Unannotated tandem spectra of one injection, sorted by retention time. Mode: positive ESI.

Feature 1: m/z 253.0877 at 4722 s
95.0853 (3), 100.1118 (7), 108.9261 (73), 109.1006 (5), 113.0592 (2), 116.9677 (9), 121.1004 (2), 123.0800 (3), 123.1164 (3), 126.9366 (14), 132.9624 (21), 137.0951 (2), 149.1318 (3), 150.9729 (5), 168.9833 (100), 177.1265 (3), 179.0670 (2), 193.0013 (2), 193.1224 (2), 195.0350 (10), 195.0989 (4), 211.0298 (21), 211.1517 (3), 217.1572 (4), 235.1651 (4)

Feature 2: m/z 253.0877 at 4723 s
111.0534 (2), 123.0491 (3), 137.1540 (3), 139.0343 (3), 151.1260 (3), 168.9679 (6), 175.0529 (2), 179.1115 (4), 181.2067 (4), 193.0345 (13), 195.0203 (27), 197.2090 (5), 207.1156 (6), 210.9375 (100), 211.8666 (3), 217.0956 (12), 225.2530 (3), 235.1212 (55), 236.1799 (3)

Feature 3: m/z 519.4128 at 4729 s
123.0801 (3), 179.1696 (3), 181.0974 (4), 253.0856 (6), 255.1632 (6), 281.2201 (7), 293.2668 (4), 297.2106 (4), 313.2855 (4), 319.3102 (4), 327.1791 (4), 361.3239 (3), 371.2253 (5), 375.4263 (3), 387.3014 (7), 389.3898 (4), 403.3461 (6), 417.4558 (4), 420.3878 (9), 431.4456 (4), 434.4552 (4), 443.4059 (4), 445.2861 (12), 447.4301 (4), 459.3521 (14), 460.4259 (5), 461.3738 (18), 473.4633 (6), 474.3686 (6), 475.4947 (5), 477.4377 (4), 483.4369 (16), 484.4032 (4), 500.5161 (8), 501.5049 (100), 503.3140 (6)

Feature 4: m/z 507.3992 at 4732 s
225.0284 (3), 237.0336 (2), 283.1412 (2), 307.1113 (3), 313.2070 (3), 319.2271 (2), 321.2609 (4), 325.1504 (3), 335.2513 (3), 361.2603 (3), 377.1644 (2), 393.3186 (2), 405.4525 (3), 407.3119 (3), 408.3215 (3), 419.4230 (4), 431.3546 (2), 433.3517 (5), 443.4734 (4), 445.4017 (3), 447.3403 (18), 448.3541 (10), 449.2039 (11), 450.0400 (23), 461.3822 (18), 462.3525 (100), 464.3688 (3), 465.3039 (2), 471.4420 (8), 488.5686 (10), 489.4137 (76), 490.3277 (12), 498.9688 (3)

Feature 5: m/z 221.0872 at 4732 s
102.9520 (2), 104.9676 (5), 116.9676 (3), 118.9832 (47), 132.9988 (3), 136.9937 (1), 160.9259 (2), 161.0299 (36), 179.0404 (11), 221.0868 (100)

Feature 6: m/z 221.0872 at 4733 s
109.1225 (2), 119.0758 (4), 123.1043 (6), 125.0410 (3), 133.1327 (6), 147.1632 (3), 149.1170 (3), 151.0771 (4), 159.1381 (4), 161.1490 (34), 163.2092 (12), 164.1098 (3), 165.1114 (10), 175.2191 (13), 178.2321 (6), 179.0785 (15), 179.9603 (2), 185.0129 (5), 193.2094 (14), 203.1197 (100), 204.1760 (7)

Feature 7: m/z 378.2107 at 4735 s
97.1205 (17), 99.0526 (15), 100.0873 (14), 109.1369 (7), 111.1146 (6), 113.0935 (9), 115.1288 (9), 123.0782 (16), 141.0893 (5), 142.0121 (8), 157.0412 (5), 171.0907 (7), 183.0490 (6), 195.1973 (6), 209.1192 (7), 248.1674 (17), 262.2751 (5), 290.2120 (13), 291.1971 (4), 293.1799 (6), 294.3126 (5), 315.2614 (9), 318.1201 (19), 319.0531 (9), 320.2300 (22), 321.3793 (9), 327.1677 (5), 332.3675 (7), 333.3580 (14), 336.3417 (7), 341.2610 (5), 342.4119 (8), 343.2617 (20), 359.2981 (23), 360.2747 (100), 361.1956 (35)

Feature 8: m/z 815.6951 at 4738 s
184.0059 (100), 630.6876 (3), 796.8217 (3), 797.7736 (25), 798.6510 (2)

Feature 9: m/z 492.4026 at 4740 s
433.3584 (2), 435.3665 (2), 447.3722 (12), 448.3622 (100), 475.4864 (11)

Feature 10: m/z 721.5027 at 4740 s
100.1116 (8), 103.0798 (4), 184.0723 (100), 185.0756 (13), 221.0704 (4), 250.8026 (5), 299.8365 (5), 410.6546 (5), 484.0017 (5), 514.2504 (5), 612.5161 (5), 694.3295 (5)

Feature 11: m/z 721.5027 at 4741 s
184.0553 (21), 247.1510 (9), 423.3782 (9), 425.2456 (8), 459.2519 (9), 465.2265 (14), 515.3624 (11), 517.4142 (11), 531.1299 (9), 533.4294 (13), 534.4468 (9), 535.3799 (13), 575.6482 (12), 578.6116 (9), 579.3423 (12), 591.4316 (14), 597.5338 (13), 607.6368 (9), 623.6221 (8), 636.3147 (9), 647.4768 (27), 659.5762 (8), 661.5209 (88), 662.3596 (8), 663.5265 (17), 664.5712 (11), 665.5712 (9), 668.6041 (10), 675.8928 (8), 676.6235 (9), 685.6807 (9), 686.6577 (12), 693.3292 (9), 702.6783 (17), 703.5737 (100), 704.6562 (38)

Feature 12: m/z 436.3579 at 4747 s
100.1008 (56), 322.9443 (5), 324.0702 (5), 325.0304 (6), 362.3626 (2), 376.1656 (3), 378.2739 (3), 380.3128 (3), 390.6790 (7), 391.2933 (100), 392.2850 (3), 400.3572 (3), 417.4805 (5), 418.3805 (28), 419.2940 (12)

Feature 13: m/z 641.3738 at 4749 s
195.0151 (52), 237.1740 (9), 251.1429 (11), 255.1449 (10), 283.2078 (32), 284.2815 (13), 285.2162 (9), 311.2495 (24), 312.2885 (11), 321.2257 (9), 337.2572 (14), 358.2152 (9), 363.3429 (9), 367.2359 (10), 369.2589 (11), 437.3507 (8), 451.2292 (10), 469.3265 (30), 511.3268 (18), 543.3541 (9), 567.3929 (17), 577.6031 (11), 578.4359 (15), 581.2413 (46), 582.2971 (10), 583.2388 (32), 584.2141 (17), 585.3856 (14), 596.5648 (9), 597.5095 (9), 599.1713 (8), 605.5625 (9), 622.5537 (50), 623.5270 (100), 624.5040 (39), 632.3918 (9)

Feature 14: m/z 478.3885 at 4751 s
369.1039 (2), 371.1994 (9), 418.3589 (6), 419.4312 (2), 420.3989 (3), 432.1608 (2), 433.3981 (100), 442.4913 (4), 443.2866 (2), 445.2619 (3), 460.3656 (33), 461.2092 (40)

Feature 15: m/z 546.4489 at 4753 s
447.2784 (100), 527.4037 (2), 528.4681 (9), 529.3542 (27), 546.4521 (6)

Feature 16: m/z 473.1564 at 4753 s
100.1115 (4), 101.1144 (3), 103.0751 (15), 116.9677 (15), 123.0408 (3), 123.0794 (2), 141.0671 (2), 167.1546 (2), 195.0349 (100), 195.1008 (2), 237.0816 (36), 250.1720 (2), 255.1203 (5), 267.1172 (3), 293.1017 (2), 325.1594 (4), 326.8014 (2), 341.1544 (3), 361.1553 (11), 417.2176 (16), 468.5426 (2)

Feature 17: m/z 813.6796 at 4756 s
184.0113 (100), 619.1031 (3), 627.6788 (2), 628.6321 (17), 630.9608 (2), 673.7120 (3), 753.6578 (7), 754.7557 (4), 755.7762 (5), 777.7672 (2), 794.8710 (6), 795.7493 (35), 796.7070 (4)

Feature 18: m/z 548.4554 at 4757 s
123.0572 (9), 281.2466 (7), 305.1454 (18), 306.1718 (14), 341.3241 (6), 375.3524 (6), 416.3815 (8), 418.4372 (18), 430.5173 (6), 433.4681 (7), 448.4777 (33), 449.4465 (55), 471.4026 (8), 474.5583 (6), 475.5403 (12), 487.5103 (5), 488.3500 (28), 489.3165 (10), 490.1914 (25), 491.0422 (16), 493.3844 (9), 502.5889 (12), 503.3961 (6), 504.3665 (8), 506.5665 (9), 511.7206 (6), 512.4279 (13), 513.4403 (8), 514.4967 (13), 516.5883 (5), 519.1842 (7), 529.8652 (32), 530.5781 (100), 531.4109 (73), 532.0480 (8), 539.5425 (10)

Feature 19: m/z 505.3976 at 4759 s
155.1006 (3), 161.0309 (3), 173.0974 (4), 175.1883 (3), 239.2949 (5), 251.1913 (3), 252.2932 (4), 255.2472 (5), 281.2250 (4), 323.3769 (3), 325.2798 (3), 371.1405 (6), 382.2897 (3), 389.3411 (3), 391.4144 (4), 403.4013 (7), 429.3122 (5), 442.4366 (3), 443.4164 (4), 445.3378 (29), 446.5139 (7), 447.2080 (31), 448.0594 (3), 448.8799 (3), 455.2293 (3), 459.7047 (3), 460.4717 (11), 461.2100 (3), 463.5125 (3), 469.3966 (11), 470.3758 (10), 475.2059 (7), 487.4084 (100), 488.4161 (25), 489.3587 (5), 496.9507 (6)

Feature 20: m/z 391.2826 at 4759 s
113.0805 (33), 148.9848 (100), 166.9856 (23), 233.1722 (2), 261.0307 (23), 279.1304 (100), 279.8910 (3), 331.3336 (2), 373.2989 (12), 374.2475 (2)

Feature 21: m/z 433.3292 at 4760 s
85.0949 (31), 99.0813 (14), 127.0196 (51), 141.0478 (64), 148.9280 (23), 208.8800 (4), 210.8795 (4), 275.0363 (100), 287.2204 (2), 289.0466 (99), 293.1028 (27), 307.1553 (20), 318.9118 (5), 320.8766 (46), 321.9020 (3), 322.8733 (36), 345.1931 (4), 373.2816 (3), 375.0893 (3), 414.4387 (4), 415.3007 (23), 416.2260 (7)

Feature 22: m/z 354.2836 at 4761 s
103.0482 (100), 175.0413 (74), 336.3769 (8), 337.2039 (31)

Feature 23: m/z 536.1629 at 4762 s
100.1117 (7), 147.0650 (4), 149.0443 (53), 167.0547 (13), 221.0835 (11), 223.0625 (11), 225.0418 (3), 239.0938 (5), 281.0501 (69), 299.0607 (100), 326.9647 (4), 341.0167 (10), 344.9749 (23), 355.0695 (2), 359.0273 (14), 415.0352 (42), 417.8557 (3), 476.8686 (4), 503.1018 (2)

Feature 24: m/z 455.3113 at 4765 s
136.9721 (5), 151.1282 (5), 193.1062 (9), 209.0921 (15), 233.0450 (5), 267.1584 (14), 281.1951 (7), 295.2885 (8), 297.1608 (7), 307.1817 (9), 309.2358 (5), 315.1511 (16), 323.2232 (10), 325.0447 (13), 329.3537 (11), 339.2145 (6), 341.1837 (8), 356.2788 (9), 359.2319 (6), 367.2578 (16), 377.2800 (6), 379.2619 (7), 381.2305 (11), 383.2126 (6), 395.1854 (38), 397.2813 (20), 399.2355 (12), 409.3695 (8), 410.2600 (8), 411.2209 (7), 413.1514 (13), 419.2616 (10), 436.3985 (9), 437.3273 (100), 438.3943 (45), 447.3213 (9)

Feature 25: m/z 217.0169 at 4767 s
89.0117 (2), 95.0009 (2), 104.9518 (2), 111.1313 (6), 115.0896 (14), 117.1040 (3), 124.9836 (3), 126.9535 (3), 129.0350 (13), 133.0485 (5), 139.0543 (3), 141.1487 (2), 145.1003 (2), 147.1302 (8), 155.0122 (43), 155.8616 (4), 157.0116 (83), 158.0192 (32), 159.1147 (17), 161.1393 (7), 171.0529 (4), 172.9967 (52), 174.0318 (11), 175.1175 (21), 175.9497 (52), 181.2255 (3), 183.0811 (7), 185.1387 (6), 189.1751 (15), 198.0908 (3), 199.0820 (100), 200.1203 (20), 203.1564 (3)

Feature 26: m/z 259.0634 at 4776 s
70.0861 (4), 107.0957 (3), 121.0589 (8), 124.0650 (4), 125.0913 (5), 135.1043 (7), 136.9885 (6), 145.1754 (9), 147.1115 (4), 152.1873 (4), 157.0840 (23), 159.0907 (13), 161.2072 (11), 163.1024 (3), 175.1428 (15), 177.0491 (18), 180.0779 (3), 185.1201 (8), 195.1443 (7), 199.1375 (53), 201.1139 (4), 202.1853 (3), 203.1815 (21), 206.1227 (6), 211.1061 (5), 214.2648 (15), 215.2543 (8), 216.0569 (3), 217.1690 (55), 218.1473 (15), 223.1877 (8), 225.1855 (6), 231.1792 (8), 240.2641 (15), 241.1840 (100), 242.1884 (38)

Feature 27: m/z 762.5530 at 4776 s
100.1118 (100), 184.0724 (76), 185.0756 (3), 495.2630 (8), 551.3257 (15), 607.3885 (12), 663.4495 (3)

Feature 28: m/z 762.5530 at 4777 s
184.0557 (16), 577.6312 (4), 607.4674 (11), 663.5282 (100), 664.3962 (3), 744.7986 (7), 745.8154 (2)

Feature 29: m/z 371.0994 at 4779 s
116.9676 (14), 159.0143 (2), 192.8965 (2), 195.0351 (100), 268.9486 (9), 285.0085 (15), 310.9958 (10), 329.0063 (11), 353.0423 (4), 355.0684 (15)

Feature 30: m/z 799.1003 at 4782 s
184.0992 (17), 411.2063 (11), 425.2809 (7), 489.4399 (6), 513.4668 (9), 524.8788 (10), 537.5890 (6), 586.8649 (7), 605.2150 (11), 617.0664 (7), 657.8263 (15), 658.7288 (8), 659.5632 (7), 667.7126 (10), 669.6144 (7), 683.0498 (7), 685.7383 (6), 696.6207 (6), 697.9205 (7), 700.6696 (8), 737.8842 (7), 738.7661 (13), 739.6382 (100), 740.7668 (40), 741.6981 (10), 754.8196 (13), 755.6846 (27), 756.9922 (8), 762.9612 (13), 763.7676 (11), 764.8190 (8), 766.0082 (6), 766.7731 (7), 780.7571 (73), 781.7489 (89), 782.8027 (14)

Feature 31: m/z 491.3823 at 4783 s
123.0205 (5), 181.1516 (4), 205.1780 (4), 207.1423 (4), 239.2059 (3), 255.1971 (5), 263.1964 (4), 281.3033 (4), 329.2767 (6), 333.2129 (12), 335.3131 (5), 345.2895 (5), 361.0598 (8), 375.4438 (4), 379.1448 (5), 391.4096 (6), 392.2988 (14), 393.3920 (3), 403.3220 (21), 417.2747 (15), 427.4825 (4), 429.4383 (7), 431.3014 (31), 432.2908 (9), 433.3370 (21), 434.2399 (7), 435.1882 (11), 445.3884 (3), 446.4523 (5), 447.3592 (8), 449.9117 (15), 455.2928 (18), 456.4370 (4), 473.4440 (100), 474.4174 (17), 482.9146 (9)

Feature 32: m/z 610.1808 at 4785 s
100.1117 (7), 149.0443 (45), 167.0546 (12), 221.0834 (62), 225.0419 (8), 239.0939 (28), 255.2297 (5), 266.9973 (12), 268.9776 (6), 281.0500 (29), 283.2621 (24), 285.0085 (100), 299.0606 (47), 311.2941 (4), 326.9649 (4), 339.0385 (3), 344.9747 (16), 355.0685 (94), 359.0270 (3), 400.9832 (28), 415.0348 (9), 418.9942 (16)

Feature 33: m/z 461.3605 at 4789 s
100.1119 (11), 101.1145 (2), 103.0628 (2), 149.0226 (100), 181.0812 (3), 195.0958 (3), 206.2299 (3), 255.1195 (6), 269.1326 (2), 271.8334 (2), 313.1634 (2), 329.1577 (3), 341.3184 (2), 387.1679 (10), 389.2494 (3), 405.2056 (3), 455.9897 (3)

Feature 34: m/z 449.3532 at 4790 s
91.9471 (6), 95.0858 (9), 97.1002 (6), 100.1115 (7), 109.1008 (12), 123.0800 (7), 123.1166 (14), 149.0227 (15), 150.0258 (11), 190.9690 (5), 250.0045 (5), 277.2080 (6), 284.7505 (7), 431.3098 (7), 431.3592 (5), 433.2621 (6), 449.3577 (100)

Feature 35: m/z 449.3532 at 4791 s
99.1079 (24), 100.0915 (13), 141.0828 (86), 142.0683 (71), 143.1567 (14), 149.0640 (8), 150.1204 (4), 151.0909 (4), 167.0974 (3), 235.2844 (3), 237.1547 (3), 277.0610 (4), 289.2188 (49), 290.1926 (97), 291.1764 (96), 307.2296 (10), 308.2123 (27), 309.1907 (40), 319.2318 (3), 321.3087 (3), 347.4153 (5), 349.3009 (4), 361.3676 (5), 373.4213 (3), 375.2765 (8), 377.2435 (3), 387.4167 (5), 389.3859 (23), 390.2253 (4), 391.3424 (14), 403.4528 (8), 407.3210 (4), 413.4237 (9), 431.3276 (100), 432.2198 (14), 433.1516 (14)

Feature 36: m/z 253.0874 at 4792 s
95.0852 (4), 100.1117 (7), 107.0848 (2), 108.9261 (70), 109.1006 (5), 116.9674 (9), 121.1005 (3), 123.0798 (4), 123.1164 (4), 126.9365 (15), 132.9622 (22), 137.0959 (2), 149.1316 (3), 150.9729 (6), 168.9832 (100), 177.1265 (3), 179.0668 (3), 193.0189 (2), 193.1576 (3), 195.0350 (8), 195.1001 (3), 197.1163 (2), 211.0298 (18), 211.1525 (3), 217.1579 (3), 235.1279 (2), 235.1649 (4)

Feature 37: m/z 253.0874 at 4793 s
109.0818 (2), 111.0767 (2), 123.0971 (3), 137.1562 (4), 151.1485 (3), 168.9454 (8), 175.1004 (2), 179.2123 (5), 192.9942 (18), 195.0125 (20), 196.0510 (2), 197.0985 (2), 207.1685 (8), 211.0229 (100), 217.1111 (13), 225.1955 (6), 235.1670 (55), 236.0641 (5)

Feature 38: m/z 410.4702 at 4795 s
97.0564 (4), 123.0637 (5), 164.1111 (7), 209.0838 (5), 216.9578 (75), 221.1178 (4), 279.1328 (5), 280.1780 (6), 308.3411 (4), 311.2098 (9), 322.2982 (5), 336.2080 (6), 337.2280 (4), 349.1791 (7), 350.3421 (20), 351.3669 (13), 352.3365 (6), 353.1573 (9), 364.3511 (10), 365.3125 (10), 368.2905 (6), 369.0931 (13), 374.1899 (7), 375.3380 (10), 392.3075 (100), 393.2212 (57)

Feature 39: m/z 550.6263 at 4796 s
221.0513 (21), 239.1264 (4), 270.2456 (14), 295.0450 (12), 350.2968 (13), 369.1845 (18), 443.0974 (15), 451.3657 (3), 490.4164 (6), 491.4483 (5), 492.3692 (4), 493.1807 (4), 495.3105 (30), 514.4720 (5), 515.4331 (4), 517.2874 (4), 531.7006 (4), 532.9720 (100), 534.0696 (13), 541.7422 (9)

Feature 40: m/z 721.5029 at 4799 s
100.1114 (10), 167.1198 (5), 184.0723 (100), 185.0757 (19), 257.7429 (5), 307.9673 (5), 324.1402 (4), 330.8743 (4), 485.4668 (5), 524.9878 (4), 593.7847 (5), 653.0803 (5)

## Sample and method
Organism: Mus musculus
Instrument: LTQ Orbitrap Velos Pro
Study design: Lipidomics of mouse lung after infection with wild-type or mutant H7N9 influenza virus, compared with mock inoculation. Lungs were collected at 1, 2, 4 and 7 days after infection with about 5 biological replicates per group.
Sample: time: 2 days; method: lipidomics LC-MS/MS positive mode, LTQ Orbitrap Velos Pro; material: lung
Data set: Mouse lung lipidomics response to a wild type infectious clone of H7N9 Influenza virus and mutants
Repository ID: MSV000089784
